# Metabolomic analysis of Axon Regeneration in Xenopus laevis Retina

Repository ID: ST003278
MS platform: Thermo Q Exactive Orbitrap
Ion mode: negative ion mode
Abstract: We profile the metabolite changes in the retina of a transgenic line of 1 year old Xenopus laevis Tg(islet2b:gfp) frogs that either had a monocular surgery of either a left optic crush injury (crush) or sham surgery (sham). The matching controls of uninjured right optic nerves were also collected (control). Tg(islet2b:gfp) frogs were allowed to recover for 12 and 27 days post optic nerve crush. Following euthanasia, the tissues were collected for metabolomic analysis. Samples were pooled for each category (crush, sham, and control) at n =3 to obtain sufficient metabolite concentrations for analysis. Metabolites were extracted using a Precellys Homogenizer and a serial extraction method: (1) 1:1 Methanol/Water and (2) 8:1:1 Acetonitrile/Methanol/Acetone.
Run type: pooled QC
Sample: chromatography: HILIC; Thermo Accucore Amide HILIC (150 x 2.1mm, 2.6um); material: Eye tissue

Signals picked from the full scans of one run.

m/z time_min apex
172.985 5.64 3.4e3
193.990 5.64 3.3e3
246.874 5.64 3.0e3
140.912 5.64 2.8e3
312.864 5.64 2.7e3
317.941 5.64 2.6e3
338.867 5.64 2.6e3
324.890 5.64 2.5e3
115.020 5.64 2.4e3
343.944 5.64 2.4e3
206.066 5.64 2.4e3
333.915 5.64 2.4e3
239.003 5.64 2.1e3
171.065 5.64 2.1e3
117.019 5.64 2.0e3
250.093 5.64 2.0e3
283.020 5.64 1.9e3
170.012 5.64 1.8e3
131.914 5.68 6.7e4
191.994 5.68 6.2e4
127.000 5.68 4.0e4
259.982 5.68 1.7e4
189.920 5.68 1.4e4
160.917 5.68 9.2e3
112.986 5.68 8.9e3
322.893 5.68 7.3e3
230.900 5.68 4.3e3
125.006 5.68 3.7e3
150.887 5.68 3.6e3
79.956 5.68 3.6e3
92.033 5.68 3.4e3
116.971 5.68 3.3e3
297.103 5.68 2.8e3
390.881 5.68 2.7e3
111.946 5.68 2.4e3
223.057 5.68 1.4e3
298.066 5.68 1.3e3
332.922 5.70 1.4e4
262.976 5.70 1.1e4
228.903 5.70 7.4e3
327.970 5.70 7.1e3
173.925 5.70 5.4e3
182.977 5.70 3.3e3
278.950 5.70 3.0e3
395.957 5.70 2.3e3
251.950 5.70 2.1e3
112.996 5.70 1.9e3
169.053 5.70 1.5e3
115.920 5.77 1.0e5
116.927 5.77 7.0e4
134.894 5.77 7.0e4
132.922 5.77 5.3e4
145.923 5.77 3.1e4
316.948 5.77 2.1e4
136.891 5.77 2.1e4
171.946 5.77 1.2e4
116.920 5.77 9.9e3
117.927 5.77 8.2e3
135.894 5.77 7.7e3
158.938 5.77 7.4e3
291.051 5.77 6.3e3
133.923 5.77 5.3e3
113.925 5.77 4.9e3
149.045 5.77 3.8e3
118.040 5.77 3.7e3
232.085 5.77 3.7e3
400.909 5.77 3.7e3
243.961 5.77 3.4e3
117.918 5.77 3.3e3
318.019 5.77 3.1e3
118.923 5.77 3.0e3
130.928 5.77 2.9e3
117.935 5.77 2.8e3
137.891 5.77 2.5e3
100.932 5.77 2.5e3
185.947 5.77 2.0e3
118.926 5.77 1.7e3
131.915 5.80 8.3e4
157.011 5.80 7.3e4
142.928 5.80 1.3e4
188.949 5.80 6.4e3
330.964 5.80 4.6e3
249.953 5.80 4.5e3
361.037 5.80 2.3e3
150.888 5.80 2.1e3
91.000 5.84 9.8e3
90.979 5.84 8.2e3
91.026 5.84 7.3e3
226.966 5.84 2.9e3
101.923 5.84 2.9e3
204.094 5.84 2.2e3
92.009 5.84 2.0e3
249.964 5.86 2.9e3
145.930 5.92 1.1e4
199.978 5.92 8.6e3
296.890 5.92 3.9e3
278.930 5.92 3.6e3
243.961 5.92 3.6e3
232.979 5.92 2.7e3
442.894 5.92 2.1e3
